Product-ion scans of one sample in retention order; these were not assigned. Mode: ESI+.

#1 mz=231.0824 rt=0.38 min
- dominant, >70%: 142.0844
- major, 30-70%: 229.1527
- minor, 10-30%: 114.0538
- trace, <10%: 143.0907, 124.0728, 114.0917, 96.0809, 70.0674

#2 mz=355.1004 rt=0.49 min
- dominant, >70%: 163.0383
- major, 30-70%: 120.0794
- minor, 10-30%: 166.0826, 164.0451, 145.0273, 135.0427
- trace, <10%: 193.0469, 146.0210, 139.0752, 121.0819, 117.0318

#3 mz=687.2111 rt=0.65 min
- dominant, >70%: 355.0989
- minor, 10-30%: 511.1420, 356.1036
- trace, <10%: 512.1415, 357.1070, 349.0826, 325.0904, 303.0999, 193.0451, 192.0397, 185.0398

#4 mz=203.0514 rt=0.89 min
- dominant, >70%: 146.0583, 118.0643
- major, 30-70%: 144.0792, 143.0717, 132.0792
- minor, 10-30%: 188.0683, 170.0588, 159.0903, 142.0641, 130.0637, 117.0580, 115.0542
- trace, <10%: 160.0745, 155.0596, 147.0616, 119.0670, 116.0555, 91.0550

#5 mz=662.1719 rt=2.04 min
- dominant, >70%: 145.0596
- minor, 10-30%: 660.1700, 585.1390, 264.0309, 211.0698
- trace, <10%: 586.1421, 531.1288, 468.1065, 393.0753, 339.0633, 274.1028, 265.0335, 236.0362, 199.0701, 195.0098, 194.0263, 146.0628, 130.0491

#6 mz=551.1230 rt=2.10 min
- dominant, >70%: 163.0376
- minor, 10-30%: 429.0717, 411.0603
- trace, <10%: 447.0811, 423.0795, 412.0609, 393.0502, 387.0617, 374.0738, 369.0514, 273.0267, 255.0178, 249.0279, 231.0171, 195.0867, 164.0415, 145.0269, 135.0418

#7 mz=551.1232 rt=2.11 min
- dominant, >70%: 163.0374
- minor, 10-30%: 429.0688, 411.0585
- trace, <10%: 447.0807, 412.0657, 405.0654, 393.0488, 387.0593, 377.0850, 374.0766, 273.0259, 267.0370, 249.0261, 231.0184, 195.0873, 164.0418, 145.0252, 135.0425

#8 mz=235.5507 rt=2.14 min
- dominant, >70%: 163.0371
- major, 30-70%: 135.0430
- minor, 10-30%: 203.0215, 185.0098, 161.0116, 145.0259, 143.0008, 124.9899, 117.0319, 89.0389
- trace, <10%: 231.0173, 189.0064, 170.9960, 164.0407, 141.0168, 136.0475, 56.9699

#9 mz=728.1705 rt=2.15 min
- dominant, >70%: 377.0835
- minor, 10-30%: 378.0861, 163.0375
- trace, <10%: 585.1153, 567.0999, 551.1250, 429.0689, 411.0611, 379.0895, 376.0988, 375.0786, 374.0743, 359.0735, 355.1014, 215.0505, 214.0459, 185.0204, 164.0405

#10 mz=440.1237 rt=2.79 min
- dominant, >70%: 317.0836, 305.0551
- major, 30-70%: 304.0511, 303.0469
- minor, 10-30%: 318.0860, 306.0601, 248.0909, 146.0590
- trace, <10%: 440.1177, 319.0892, 229.0713, 174.0544

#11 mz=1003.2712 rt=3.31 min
- dominant, >70%: 331.0804
- major, 30-70%: 493.1336
- minor, 10-30%: 494.1370, 332.0833
- trace, <10%: 495.1391, 333.0843

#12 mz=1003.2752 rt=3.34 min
- dominant, >70%: 331.0805
- major, 30-70%: 493.1336
- minor, 10-30%: 494.1372, 332.0845
- trace, <10%: 495.1395, 463.1226, 333.0835

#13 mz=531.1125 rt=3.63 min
- dominant, >70%: 399.0693
- minor, 10-30%: 400.0749, 331.0829
- trace, <10%: 401.0708, 383.0347, 332.0835, 181.0512

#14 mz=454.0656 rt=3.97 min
- dominant, >70%: 191.0324
- minor, 10-30%: 395.0281, 377.0171, 324.0255, 301.0702, 259.0618, 192.0355, 137.0214, 123.0417
- trace, <10%: 396.0349, 359.0080, 343.0836, 325.0264, 303.0519, 207.0647, 165.0540, 163.0356, 147.0434

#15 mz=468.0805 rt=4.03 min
- dominant, >70%: 333.0595
- minor, 10-30%: 395.0273, 377.0190, 334.0635
- trace, <10%: 396.0337, 378.0239, 359.0060, 340.9948, 335.0647, 325.0296, 319.0343, 318.0345, 304.0533, 303.0495, 301.0359, 169.0468, 167.0350, 153.0156

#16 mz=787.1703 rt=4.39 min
- dominant, >70%: 295.0221
- minor, 10-30%: 449.0502, 296.0270, 153.0163
- trace, <10%: 641.1133, 467.0586, 451.0609, 450.0545, 431.0340, 403.0446, 270.0448, 269.0426, 263.0544, 195.0285, 181.0108, 154.0204, 129.0516, 85.0292

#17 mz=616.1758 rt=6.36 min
- dominant, >70%: 616.1755
- major, 30-70%: 557.1609
- minor, 10-30%: 558.1655, 558.0102, 540.0085, 477.9793
- trace, <10%: 475.9961, 455.9932, 415.9774, 393.9725

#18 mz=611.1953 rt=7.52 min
- dominant, >70%: 301.0694
- minor, 10-30%: 463.1206, 303.0857, 302.0732
- trace, <10%: 304.0818, 153.0188

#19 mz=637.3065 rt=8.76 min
- dominant, >70%: 581.2425
- major, 30-70%: 637.3055, 582.2452, 525.1805, 393.0858
- minor, 10-30%: 337.0232
- trace, <10%: 634.5089, 583.2463, 527.1953, 526.1808, 513.3496, 469.1173, 394.0869, 338.0247, 295.1071, 239.0428, 189.1640, 147.1160

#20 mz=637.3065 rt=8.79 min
- dominant, >70%: 581.2417
- major, 30-70%: 637.3093, 582.2466, 525.1812, 393.0877, 337.0239
- minor, 10-30%: 526.1884, 394.0864
- trace, <10%: 634.5058, 634.1810, 583.2472, 470.1304, 469.1149, 449.1542, 295.1123, 260.9912, 239.0429, 147.1150

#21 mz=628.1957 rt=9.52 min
- dominant, >70%: 355.0690
- major, 30-70%: 356.0678, 299.0616, 285.0074, 223.0616
- minor, 10-30%: 429.0858, 411.3474, 371.0995, 359.0294, 357.0650, 300.0617, 286.0102, 281.0499, 225.0423, 224.0642
- trace, <10%: 297.0811, 266.9984, 167.0551

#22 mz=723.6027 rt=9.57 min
- dominant, >70%: 723.6022
- trace, <10%: 721.4821, 600.5048, 599.5023, 595.4684, 337.2705, 263.2357, 183.0401, 148.9970, 95.0850

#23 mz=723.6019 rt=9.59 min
- dominant, >70%: 723.6018
- major, 30-70%: 599.5020
- minor, 10-30%: 600.5065
- trace, <10%: 721.4777, 625.5145, 601.5158, 597.4888, 595.4651, 337.2740, 263.2367, 201.0494, 183.0401, 148.9978, 137.1317, 121.1001, 107.0845, 95.0844, 81.0709

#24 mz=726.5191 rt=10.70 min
- dominant, >70%: 599.5035
- major, 30-70%: 600.5054
- minor, 10-30%: 601.5129, 597.4850, 337.2735, 263.2370
- trace, <10%: 723.4996, 685.4360, 625.5153, 608.3976, 602.5127, 338.2741, 183.0418, 163.1459, 137.1267, 121.1000, 109.1010, 95.0851

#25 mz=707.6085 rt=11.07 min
- dominant, >70%: 707.6064
- trace, <10%: 705.5903, 705.4991, 203.0513

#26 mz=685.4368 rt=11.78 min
- dominant, >70%: 685.4368

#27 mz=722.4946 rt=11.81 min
- dominant, >70%: 685.4364
- minor, 10-30%: 686.4399, 551.3284
- trace, <10%: 687.4473, 664.4614, 663.4520, 608.3963, 607.3929, 552.3301, 496.2706, 495.2654, 439.1962

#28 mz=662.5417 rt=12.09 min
- dominant, >70%: 662.5434
- major, 30-70%: 439.3781
- minor, 10-30%: 495.4455, 467.4112, 461.3620, 440.3824, 311.2899
- trace, <10%: 607.3886, 551.3324, 489.3924, 468.4079, 462.3610, 441.3840, 433.3311, 411.3476, 383.3141, 183.1736, 155.1386

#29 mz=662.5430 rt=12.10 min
- dominant, >70%: 662.5439
- major, 30-70%: 439.3794
- minor, 10-30%: 467.4067, 461.3601, 440.3756, 183.1714
- trace, <10%: 517.4282, 495.4346, 495.2666, 489.3995, 462.3685, 441.3996, 433.3307, 411.3461, 405.2967, 383.3191, 311.2932, 109.0999

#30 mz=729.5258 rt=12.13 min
- dominant, >70%: 661.5379
- major, 30-70%: 686.4413, 685.4390, 662.5396
- minor, 10-30%: 439.3791
- trace, <10%: 687.4395, 663.5490, 461.3566, 434.3293, 433.3325

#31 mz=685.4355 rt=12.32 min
- dominant, >70%: 685.4357
- trace, <10%: 682.9827

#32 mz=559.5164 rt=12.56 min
- dominant, >70%: 559.5192
- trace, <10%: 557.4155

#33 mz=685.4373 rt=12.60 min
- dominant, >70%: 685.4363
- trace, <10%: 683.4326, 682.5599, 617.5082, 152.9620

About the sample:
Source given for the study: food metagenome
MS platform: maXis
Sample: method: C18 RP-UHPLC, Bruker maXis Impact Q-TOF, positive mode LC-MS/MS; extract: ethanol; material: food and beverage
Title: Global Foodomics dataset 3500
